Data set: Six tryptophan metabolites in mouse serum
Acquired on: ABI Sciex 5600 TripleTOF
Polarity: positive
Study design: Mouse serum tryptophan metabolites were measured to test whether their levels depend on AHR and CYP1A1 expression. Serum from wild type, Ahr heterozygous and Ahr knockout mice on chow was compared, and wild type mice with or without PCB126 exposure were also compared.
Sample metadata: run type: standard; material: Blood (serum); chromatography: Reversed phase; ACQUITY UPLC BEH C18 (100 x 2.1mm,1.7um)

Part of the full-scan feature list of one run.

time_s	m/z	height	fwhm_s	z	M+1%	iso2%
762	832.033	5.2e2	26	-	-	-
762	320.162	5.0e2	26	-	-	-
762	785.651	4.0e2	21	-	-	-
762	882.486	3.7e2	31	-	-	-
762	60.044	3.3e2	80	-	-	-
764	780.066	1.1e3	16	-	-	-
764	896.522	8.6e2	16	-	-	-
764	844.506	6.5e2	23	-	-	-
764	920.459	5.3e2	18	-	-	-
764	444.757	4.7e2	21	-	-	-
764	411.768	3.3e2	23	-	-	-
767	777.541	8.4e2	36	-	-	-
767	788.545	7.4e2	23	-	-	-
767	802.037	7.2e2	31	-	-	-
767	409.749	5.8e2	34	-	-	-
767	85.941	3.5e2	62	-	-	-
769	813.551	1.1e3	23	-	-	-
769	881.471	1.0e3	18	-	-	-
769	518.324	9.1e2	23	-	-	-
769	406.746	8.1e2	34	-	-	-
769	217.104	4.5e2	21	-	-	-
769	415.750	4.5e2	41	-	-	-
772	566.321	1.2e3	18	-	-	-
772	436.779	1.1e3	16	-	-	-
772	876.498	9.4e2	36	-	-	-
772	525.373	5.4e2	23	-	-	-
774	423.261	1.1e3	28	-	-	-
774	808.063	1.1e3	26	-	-	-
774	800.579	9.6e2	18	-	-	-
774	507.360	5.1e2	21	-	-	-
774	69.993	3.3e2	65	-	-	-
777	826.596	1.3e3	16	-	-	-
777	390.771	1.0e3	34	-	-	-
777	861.503	9.4e2	23	-	-	-
777	836.537	9.2e2	21	-	-	-
777	504.296	7.5e2	31	-	-	-
777	436.258	7.0e2	26	-	-	-
777	866.527	6.9e2	39	-	-	-
777	840.501	5.4e2	26	-	-	-
777	115.963	5.2e2	21	-	-	-
777	99.968	2.5e2	39	-	-	-
780	387.162	1.1e3	23	-	-	-
780	844.536	1.1e3	21	-	-	-
780	863.407	8.5e2	23	-	-	-
780	779.051	6.9e2	28	-	-	-
780	804.036	6.6e2	28	-	-	-
780	801.039	4.4e2	21	-	-	-
782	530.325	9.6e2	16	-	-	-
782	184.986	6.2e2	26	-	-	-
787	384.253	8.7e2	13	-	-	-
787	832.066	4.8e2	31	-	-	-
790	338.172	1.2e3	28	-	-	-
790	340.167	1.1e3	21	-	-	-
790	143.958	7.1e2	13	-	-	-
790	387.299	5.3e2	34	-	-	-
795	799.025	1.0e3	21	-	-	-
795	861.623	7.0e2	21	-	-	-
795	128.962	3.3e2	26	-	-	-
798	757.559	9.8e2	21	-	-	-
798	816.542	6.7e2	18	-	-	-
800	249.185	1.1e3	13	-	-	-
800	126.966	1.1e3	18	-	-	-
800	886.511	8.7e2	21	-	-	-
803	184.072	1.2e3	39	-	-	-
803	84.995	6.3e2	23	-	-	-
803	388.667	4.3e2	34	-	-	-
803	97.998	3.6e2	18	-	-	-
806	424.773	9.0e2	26	-	-	-
813	828.597	9.5e2	23	-	-	-
813	724.528	5.9e2	26	-	-	-
813	78.999	2.6e2	18	-	-	-
816	921.251	1.1e3	21	-	-	-
816	100.956	7.3e2	26	-	-	-
821	773.604	1.2e3	18	-	-	-
821	193.159	7.6e2	18	-	-	-
821	98.961	6.9e2	88	-	-	-
824	811.679	1.3e3	28	-	-	-
824	353.155	1.1e3	16	-	-	-
824	793.050	1.0e3	23	-	-	-
826	387.303	1.1e3	23	-	-	-
829	507.361	1.3e3	28	-	-	-
837	388.671	8.6e2	34	-	-	-
837	385.342	8.6e2	21	-	-	-
837	126.958	4.9e2	41	-	-	-
839	419.753	1.2e3	13	-	-	-
839	725.529	1.2e3	16	-	-	-
842	754.520	1.1e3	18	-	-	-
844	826.041	1.3e3	21	-	-	-
844	785.659	1.2e3	28	-	-	-
844	790.032	1.0e3	23	-	-	-
844	228.196	6.6e2	28	-	-	-
844	858.574	6.4e2	18	-	-	-
847	854.569	1.3e3	10	-	-	-
847	843.450	1.2e3	16	-	-	-
847	69.994	5.8e2	36	-	-	-
850	124.086	1.1e3	34	-	-	-
855	831.937	1.3e3	18	-	-	-
855	790.575	1.2e3	21	-	-	-
860	387.572	6.5e2	49	-	-	-
863	546.350	1.2e3	16	-	-	-
863	823.596	1.0e3	21	-	-	-
868	797.598	6.2e2	10	-	-	-
873	446.762	1.1e3	26	-	-	-
873	78.998	3.9e2	31	-	-	-
875	85.940	4.1e2	26	-	-	-
878	802.041	1.2e3	23	-	-	-
878	480.333	8.8e2	21	-	-	-
881	98.000	3.6e2	31	-	-	-
883	60.044	4.5e2	47	-	-	-
883	70.990	3.1e2	16	-	-	-
886	126.959	1.1e3	13	-	-	-
888	124.964	1.2e3	52	-	-	-
888	817.835	9.4e2	28	-	-	-
888	504.347	8.2e2	23	-	-	-
891	143.959	7.9e2	26	-	-	-
894	838.550	8.5e2	26	-	-	-
894	100.956	5.1e2	13	-	-	-
899	108.080	4.6e2	49	-	-	-
907	836.538	9.9e2	23	-	-	-
907	870.816	6.5e2	16	-	-	-
912	184.073	1.3e3	21	-	-	-
912	406.747	9.8e2	21	-	-	-
912	504.342	6.1e2	31	-	-	-
914	421.752	1.0e3	23	-	-	-
914	884.504	8.5e2	26	-	-	-
922	418.246	1.0e3	44	-	-	-
925	69.992	6.0e2	18	-	-	-
927	844.519	1.1e3	21	-	-	-
927	788.502	1.0e3	26	-	-	-
927	338.170	1.0e3	23	-	-	-
930	893.927	1.1e3	16	-	-	-
930	434.259	1.1e3	41	-	-	-
930	195.100	9.6e2	16	-	-	-
932	816.065	9.8e2	23	-	-	-
932	353.158	9.6e2	16	-	-	-
932	431.753	7.1e2	16	-	-	-
932	78.999	3.2e2	31	-	-	-
935	797.651	9.9e2	21	-	-	-
935	98.001	4.6e2	23	-	-	-
938	357.303	1.3e3	16	-	-	-
938	664.451	1.3e3	26	-	-	-
938	781.111	1.1e3	36	-	-	-
940	423.768	1.3e3	23	-	-	-
940	776.586	1.3e3	18	-	-	-
940	446.760	7.8e2	67	-	-	-
940	60.044	5.2e2	31	-	-	-
943	423.773	9.8e2	34	-	-	-
945	820.070	1.3e3	18	-	-	-
945	85.940	6.0e2	16	-	-	-
945	100.955	3.9e2	16	-	-	-
948	754.568	1.2e3	23	-	-	-
948	403.275	1.0e3	23	-	-	-
948	434.758	6.1e2	26	-	-	-
951	419.249	1.2e3	21	-	-	-
951	309.127	9.6e2	28	-	-	-
951	433.259	9.4e2	26	-	-	-
951	99.968	3.8e2	26	-	-	-
953	821.612	1.3e3	16	-	-	-
953	812.765	1.0e3	21	-	-	-
953	98.961	7.5e2	142	-	-	-
953	84.994	5.6e2	41	-	-	-
956	413.276	1.3e3	16	-	-	-
956	819.864	1.3e3	39	-	-	-
956	738.502	6.5e2	16	-	-	-
958	896.553	1.3e3	16	-	-	-
958	143.958	9.3e2	28	-	-	-
958	434.763	8.1e2	18	-	-	-
958	425.277	7.8e2	10	-	-	-
961	827.567	1.3e3	18	-	-	-
961	124.963	1.2e3	44	-	-	-
961	842.588	1.1e3	18	-	-	-
961	400.267	1.0e3	31	-	-	-
961	888.636	1.0e3	31	-	-	-
961	387.578	4.0e2	16	-	-	-
964	904.483	1.1e3	13	-	-	-
964	726.530	1.1e3	16	-	-	-
964	737.573	1.1e3	36	-	-	-
964	319.164	1.0e3	31	-	-	-
964	445.268	9.1e2	26	-	-	-
964	391.281	6.8e2	34	-	-	-
964	69.993	6.3e2	65	-	-	-
964	90.506	5.6e2	47	-	-	-
966	446.766	8.4e2	49	-	-	-
969	771.571	1.1e3	28	-	-	-
969	436.775	9.4e2	16	-	-	-
969	885.499	9.2e2	18	-	-	-
969	824.612	7.1e2	16	-	-	-
969	353.156	6.9e2	28	-	-	-
971	816.054	1.2e3	13	-	-	-
971	820.520	1.1e3	26	-	-	-
971	894.604	1.1e3	52	-	-	-
971	441.207	1.1e3	44	-	-	-
971	406.747	7.9e2	23	-	-	-
974	817.834	1.1e3	31	-	-	-
974	228.195	8.6e2	98	-	-	-
974	480.276	4.8e2	18	-	-	-
976	778.536	1.1e3	44	-	-	-
976	480.335	1.0e3	13	-	-	-
979	828.610	1.2e3	21	-	-	-
979	905.480	1.0e3	16	-	-	-
